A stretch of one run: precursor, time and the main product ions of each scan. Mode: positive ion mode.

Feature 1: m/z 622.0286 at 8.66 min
strong (>30%): 622.028
medium (5-30%): 148.056 292.923 305.222 315.282 320.094 331.286 351.967 423.335 510.183 513.508 519.206 540.002 547.333 548.284 556.608 619.372 619.432

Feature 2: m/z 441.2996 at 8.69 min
strong (>30%): 441.301
medium (5-30%): 95.093 107.087 133.105 148.119 149.131 187.145 203.184 207.161 216.148 335.146 369.125 375.877 407.343 410.268 430.154 436.246 439.354

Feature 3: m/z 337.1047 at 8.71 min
strong (>30%): 337.105
medium (5-30%): 153.076 164.961 171.044 235.960 243.040 246.990 256.162 275.160 278.060 278.969 283.026 293.183 298.107 299.148 306.005 312.764 321.119

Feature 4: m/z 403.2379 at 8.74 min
strong (>30%): 403.235
medium (5-30%): 174.092 188.104 189.115 228.138 229.142 345.152 347.172 373.188 388.217
weak (<5%): 146.064 196.115 202.122 213.114 255.139 310.118 316.167 374.197

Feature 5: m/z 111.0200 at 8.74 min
strong (>30%): 78.000 87.003 88.953 89.023 96.988 97.011 98.000 99.015 106.015 109.019

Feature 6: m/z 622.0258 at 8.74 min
strong (>30%): 619.438 622.028
medium (5-30%): 620.441

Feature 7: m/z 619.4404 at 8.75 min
strong (>30%): 619.441
weak (<5%): 243.945 246.926 261.190 328.067 413.979 465.207 477.987 521.307 530.178 541.048 550.848 558.024 561.624 563.616 574.873 585.641 586.006

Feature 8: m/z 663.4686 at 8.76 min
strong (>30%): 663.464
medium (5-30%): 171.003 281.033 292.014 316.116 339.293 376.180 564.619
weak (<5%): 117.068 221.124 224.027 388.105 390.999 499.080 530.268 584.154 615.047 661.262

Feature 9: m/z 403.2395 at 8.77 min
strong (>30%): 403.238
medium (5-30%): 173.083 176.102 188.107 214.121 216.141 228.138 250.117 317.151 347.167 373.195 387.207 389.226 401.319
weak (<5%): 186.096 188.091 304.126 374.189

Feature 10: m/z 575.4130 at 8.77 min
strong (>30%): 575.413
medium (5-30%): 535.266
weak (<5%): 90.064 149.134 253.004 264.975 368.154 373.070 385.254 402.856 431.243 432.109 433.236 507.251 511.018 512.202 541.248 573.154

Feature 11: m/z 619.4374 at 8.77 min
strong (>30%): 619.441
weak (<5%): 175.036 187.127 205.094 222.084 224.074 239.961 249.016 293.228 308.142 326.816 457.993 465.321 550.984 560.484 585.722 594.126 617.267

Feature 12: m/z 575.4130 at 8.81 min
strong (>30%): 575.413
medium (5-30%): 151.018 203.789 205.981 311.255 319.997 354.101 365.214 378.961 424.744 427.669 446.194 477.202 485.393 526.503 530.353 535.275 551.243

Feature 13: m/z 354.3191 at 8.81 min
strong (>30%): 80.948 171.140 226.867 241.092 246.934 247.963 264.078 283.163 291.083 295.003 303.180 304.179 323.754 331.138 331.305 332.303 335.148 341.103

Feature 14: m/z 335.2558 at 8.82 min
strong (>30%): 335.260
medium (5-30%): 125.024 176.940 179.990 186.929 187.022 189.047 210.990 259.072 261.173 268.124 268.187 285.113 292.970 305.227 331.278 333.216 333.326

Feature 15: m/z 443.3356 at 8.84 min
strong (>30%): 443.335
medium (5-30%): 95.090 147.121 160.029
weak (<5%): 162.105 166.873 188.924 243.209 269.701 275.029 280.721 319.931 353.199 405.243 411.250 415.279 425.341 440.519

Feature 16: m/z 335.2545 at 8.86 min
strong (>30%): 335.251
medium (5-30%): 80.948 89.057 97.065 158.103 198.118 210.110 221.075 249.074 270.023 275.090 279.197 284.028 301.179 310.730 310.854 325.222 333.202

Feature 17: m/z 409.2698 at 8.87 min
strong (>30%): 169.027
medium (5-30%): 87.048 121.105 168.986 208.875 251.955 257.080 287.178 316.877 336.063 361.214 372.661 373.977 375.676 387.268 388.709 389.471 406.286

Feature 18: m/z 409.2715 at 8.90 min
strong (>30%): 113.000 169.027 409.274
medium (5-30%): 81.071 111.097 111.122 136.998 168.970 177.086 221.222 227.154 278.911 297.288 298.871 318.191 319.193 335.188 402.683

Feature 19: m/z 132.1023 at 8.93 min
strong (>30%): 86.097 132.099
medium (5-30%): 74.930 85.086 113.968

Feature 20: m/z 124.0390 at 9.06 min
strong (>30%): 124.039
weak (<5%): 84.959

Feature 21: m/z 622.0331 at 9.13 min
strong (>30%): 622.026
medium (5-30%): 265.141 309.177 393.968 457.998 475.219 477.987 479.319 497.326 531.313 540.006 558.018 559.315 605.368 619.303 619.390
weak (<5%): 190.942 560.338

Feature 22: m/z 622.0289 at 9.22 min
strong (>30%): 622.026
medium (5-30%): 165.159 165.946 242.922 291.164 313.160 353.046 393.977 501.703 549.337 554.347 558.018 559.313 573.351 605.374 613.127 619.350 620.374

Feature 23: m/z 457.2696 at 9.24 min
strong (>30%): 457.270
medium (5-30%): 117.067 121.099 141.002 149.137 163.148 183.108 189.133 189.161 193.183 254.275 339.195 410.171 411.359 412.362 421.224 439.355 455.178

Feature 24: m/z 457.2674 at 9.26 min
strong (>30%): 457.268
medium (5-30%): 127.111 163.151 182.128 191.009 191.179 196.044 248.885 254.951 268.255 286.962 288.055 310.040 324.905 360.831 410.263 411.369 412.365

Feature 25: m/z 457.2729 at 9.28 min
strong (>30%): 457.267
medium (5-30%): 109.060 144.959 150.135 167.075 168.999 203.174 205.209 278.909 287.191 351.192 388.245 393.132 411.363 431.296 433.767 452.217 455.280

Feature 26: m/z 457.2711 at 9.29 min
strong (>30%): 457.271
medium (5-30%): 121.104 135.087 151.005 163.142 205.123 209.795 217.125 286.938 308.899 333.874 349.057 375.206 391.192 398.272 412.367 426.489 450.362

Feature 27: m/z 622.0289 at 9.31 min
strong (>30%): 622.031
medium (5-30%): 117.090 184.083 203.180 234.862 246.929 270.158 367.195 398.068 440.225 476.007 485.295 495.844 504.170 540.001 558.028 590.385 619.369

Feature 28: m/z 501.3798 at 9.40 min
strong (>30%): 501.378
medium (5-30%): 82.949 171.030 198.132 201.161 203.171 217.184 218.197 230.196 236.086 281.071 283.219 318.233 326.932 369.415 388.084 442.903 465.116

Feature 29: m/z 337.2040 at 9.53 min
strong (>30%): 125.972 134.990 153.022 157.013 167.002 169.018 173.007 176.997 184.999 189.002 190.997 196.998 197.072 199.027 211.023 225.036 319.198 333.164

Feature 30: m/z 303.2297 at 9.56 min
strong (>30%): 303.227
medium (5-30%): 92.965 96.092 162.908 263.122 267.117 291.176 291.704 300.192

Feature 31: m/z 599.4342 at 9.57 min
strong (>30%): 337.205
medium (5-30%): 319.194 320.199 338.208 355.214 599.432

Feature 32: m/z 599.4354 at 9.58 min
strong (>30%): 337.206
medium (5-30%): 319.196 320.202 338.208 355.216 599.428
weak (<5%): 356.219

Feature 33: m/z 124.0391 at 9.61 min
strong (>30%): 124.041
weak (<5%): 122.025

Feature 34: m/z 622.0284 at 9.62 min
strong (>30%): 622.031
medium (5-30%): 185.955 243.944 263.003 265.063 337.271 339.157 342.254 349.961 475.989 493.218 538.031 540.008 573.730 597.487 619.308 619.371 620.396

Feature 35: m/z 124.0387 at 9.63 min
strong (>30%): 124.039
medium (5-30%): 123.056 124.089
weak (<5%): 124.018

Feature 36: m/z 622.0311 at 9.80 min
strong (>30%): 622.024
medium (5-30%): 140.068 146.011 153.040 213.172 247.934 289.942 353.933 356.858 393.061 447.229 449.274 457.984 584.015 596.247 602.338 619.395 620.339

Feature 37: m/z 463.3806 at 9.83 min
strong (>30%): 165.093 427.357 428.361
medium (5-30%): 99.082 121.093 131.089 149.096 163.110 194.922 231.134 237.163 346.286 375.787 408.054 427.308 440.841 443.359 460.287

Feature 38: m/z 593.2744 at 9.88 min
strong (>30%): 593.276
medium (5-30%): 433.238 461.236 474.237 505.212 533.257 535.267 591.461
weak (<5%): 117.093 175.132 233.185 434.210 434.242 446.206 447.216 519.247 565.231 590.921

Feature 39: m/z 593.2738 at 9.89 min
strong (>30%): 593.275
medium (5-30%): 505.216 533.254 591.441
weak (<5%): 117.093 145.064 175.136 233.172 345.082 424.213 431.179 446.215 460.218 461.224 462.241 506.222 534.254 554.934

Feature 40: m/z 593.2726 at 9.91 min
strong (>30%): 593.273
medium (5-30%): 87.038 117.093 175.133 233.174 318.853 381.029 413.846 450.256 460.226 505.220 506.233 517.395 533.252 534.245 591.295 591.460
weak (<5%): 262.195

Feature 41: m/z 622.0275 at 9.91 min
strong (>30%): 622.026
medium (5-30%): 233.179 245.941 246.912 246.971 247.930 248.909 265.945 295.952 332.910 337.277 351.952 424.726 459.247 525.026 540.004 620.293 620.404

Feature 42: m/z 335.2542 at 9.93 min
strong (>30%): 335.252
medium (5-30%): 135.006 166.942 197.864 217.034 254.932 292.063 292.183 323.997 333.092 333.302
weak (<5%): 329.916 333.211

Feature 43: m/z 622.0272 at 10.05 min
strong (>30%): 622.027
medium (5-30%): 181.152 204.971 232.922 253.225 272.940 292.255 331.213 335.238 353.954 413.972 456.433 527.037 540.007 573.142 598.419 619.365 619.471

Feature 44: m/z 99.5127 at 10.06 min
strong (>30%): 78.499 87.526 99.513
medium (5-30%): 97.001

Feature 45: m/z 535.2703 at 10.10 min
strong (>30%): 535.271
medium (5-30%): 405.209 447.214 507.276
weak (<5%): 142.028 406.215 419.224 420.188 420.228 433.203 434.243 435.227 436.256 448.230 461.231 462.240 508.275 533.256

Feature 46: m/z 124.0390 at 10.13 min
strong (>30%): 124.040
medium (5-30%): 119.534

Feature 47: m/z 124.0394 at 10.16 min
strong (>30%): 124.038
medium (5-30%): 95.091

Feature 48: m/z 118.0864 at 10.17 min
strong (>30%): 118.086
weak (<5%): 94.943

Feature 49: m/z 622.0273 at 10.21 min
strong (>30%): 622.027
medium (5-30%): 117.089 134.981 156.008 161.134 175.137 215.208 234.174 261.019 273.092 339.219 381.292 407.296 435.910 540.007 619.358 619.460 619.909

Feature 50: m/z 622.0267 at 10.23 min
strong (>30%): 622.027
medium (5-30%): 95.086 103.034 115.076 117.091 146.114 175.132 201.016 233.167 248.918 274.934 330.921 334.937 338.009 393.111 455.181 619.345 620.417

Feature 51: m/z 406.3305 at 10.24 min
strong (>30%): 406.327
medium (5-30%): 86.097 166.043 177.169 179.984 187.043 189.168 207.043 245.192 321.204 339.224 341.227 356.871 357.893 358.227 359.169 360.321 368.234

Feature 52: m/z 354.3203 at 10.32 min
strong (>30%): 331.309 354.319
medium (5-30%): 77.007 90.977 117.075 122.106 131.093 147.079 184.069 188.090 245.230 275.241 314.307 328.954 332.301 334.278 334.843 349.320

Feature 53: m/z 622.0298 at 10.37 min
strong (>30%): 622.028
medium (5-30%): 108.087 115.075 133.065 165.165 187.141 204.154 204.976 336.354 347.970 401.992 441.205 516.771 528.701 619.393 620.373 620.409 620.473

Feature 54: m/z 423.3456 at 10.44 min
strong (>30%): 90.975 136.060 167.074 217.087 217.958 239.051 247.041 254.241 269.073 293.095 305.984 309.261 331.867 338.305 379.831 421.350

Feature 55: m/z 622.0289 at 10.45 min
strong (>30%): 622.033
medium (5-30%): 115.071 117.088 135.044 149.131 175.132 201.164 207.009 213.113 243.118 274.087 456.986 505.281 573.370 602.837 618.465 619.365 620.372

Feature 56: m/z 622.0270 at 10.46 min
strong (>30%): 622.028
medium (5-30%): 115.039 135.046 169.061 185.006 245.939 249.999 299.260 339.225 351.959 393.881 408.124 427.200 540.016 619.365 619.907 620.062 620.361

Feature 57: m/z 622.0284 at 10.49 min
strong (>30%): 619.348 622.028
medium (5-30%): 87.047 125.069 125.990 184.951 227.926 243.946 245.936 247.929 261.105 291.213 298.361 416.945 477.989 540.013 620.338 620.371

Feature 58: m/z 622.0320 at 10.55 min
strong (>30%): 622.031
medium (5-30%): 152.070 175.138 186.922 231.106 245.934 273.138 288.940 334.359 392.041 400.886 540.001 545.261 603.557 619.198 619.375 619.501 620.347

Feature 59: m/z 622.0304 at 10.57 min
strong (>30%): 622.030
medium (5-30%): 125.991 127.142 168.003 209.193 210.920 212.912 213.110 229.045 299.260 331.957 352.945 373.958 494.000 539.991 579.043 619.372 620.384

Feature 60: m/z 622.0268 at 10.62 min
strong (>30%): 622.023
medium (5-30%): 84.082 179.138 196.127 204.082 206.067 247.971 287.956 306.146 324.080 331.955 349.266 434.883 450.856 604.554 605.542 614.258 620.374

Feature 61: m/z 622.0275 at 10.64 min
strong (>30%): 622.027
medium (5-30%): 197.865 216.982 251.121 287.955 361.272 363.253 373.270 391.980 421.979 434.734 455.979 477.998 485.301 540.002 619.367 619.397 620.279

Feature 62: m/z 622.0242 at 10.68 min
strong (>30%): 622.031
medium (5-30%): 150.100 187.138 227.122 287.946 321.208 331.953 373.397 432.074 441.299 478.010 481.266 491.854 494.752 540.003 619.367 620.373
weak (<5%): 479.987

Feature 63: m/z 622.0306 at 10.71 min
strong (>30%): 619.360 622.031
medium (5-30%): 145.046 159.107 286.012 289.918 289.955 311.116 323.403 393.970 413.984 477.207 504.476 574.975 590.980 619.093 620.316 620.479

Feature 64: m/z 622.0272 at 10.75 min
strong (>30%): 622.030
medium (5-30%): 145.100 234.979 275.249 290.924 312.938 313.275 329.978 351.964 353.920 367.322 393.968 477.996 540.840 585.423 618.401 619.368 620.413

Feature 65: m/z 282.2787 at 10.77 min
strong (>30%): 115.964 125.020 127.965 138.131 223.109 228.891 235.883 240.977 242.280 244.987 247.243 251.908 261.898 265.087

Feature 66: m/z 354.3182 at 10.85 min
strong (>30%): 331.302 354.322
medium (5-30%): 75.028 77.002 95.018 97.102 131.092 147.080 159.115 243.848 273.701 290.814 297.177 313.290 317.834 332.252 332.299 352.355

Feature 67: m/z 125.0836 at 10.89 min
strong (>30%): 115.959 116.972

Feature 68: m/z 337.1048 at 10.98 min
strong (>30%): 337.103
medium (5-30%): 88.077 134.034 155.989 169.121 180.879 181.160 193.995 207.092 238.150 258.286 258.889 268.266 306.870 314.025 317.301 335.093 335.214

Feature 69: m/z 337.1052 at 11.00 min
strong (>30%): 337.107
medium (5-30%): 80.928 95.089 140.069 186.882 200.954 224.148 233.194 270.897 288.874 295.880 298.306 311.876 335.063 335.212 335.350
weak (<5%): 249.109

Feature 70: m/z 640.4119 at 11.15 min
strong (>30%): 640.409
medium (5-30%): 87.045 599.440 600.440 617.405 637.932 638.433
weak (<5%): 183.137 205.119 226.117 255.156 287.685 371.239 533.390 535.667 559.353 565.830 589.896

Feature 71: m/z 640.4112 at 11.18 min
strong (>30%): 640.411
medium (5-30%): 87.045 637.932 638.433
weak (<5%): 117.088 145.086 149.135 159.139 168.931 203.131 229.140 283.268 299.140 423.416 445.819 615.004 617.901 636.353

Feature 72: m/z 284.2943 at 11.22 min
strong (>30%): 284.291
medium (5-30%): 125.132 154.084 184.900 192.867 217.892 233.891 236.943 238.940 239.878 242.229 242.280 260.771 261.865 261.893 280.914 280.942 282.279

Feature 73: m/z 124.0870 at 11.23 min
strong (>30%): 124.087
medium (5-30%): 115.964

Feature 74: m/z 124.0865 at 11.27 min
strong (>30%): 124.088
weak (<5%): 101.947

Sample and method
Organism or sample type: Mus musculus
Mass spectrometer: maXis
Study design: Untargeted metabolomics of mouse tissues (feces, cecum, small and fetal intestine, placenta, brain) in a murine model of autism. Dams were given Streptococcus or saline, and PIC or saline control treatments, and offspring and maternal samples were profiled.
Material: cecum
Data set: CalTech murine model autism study
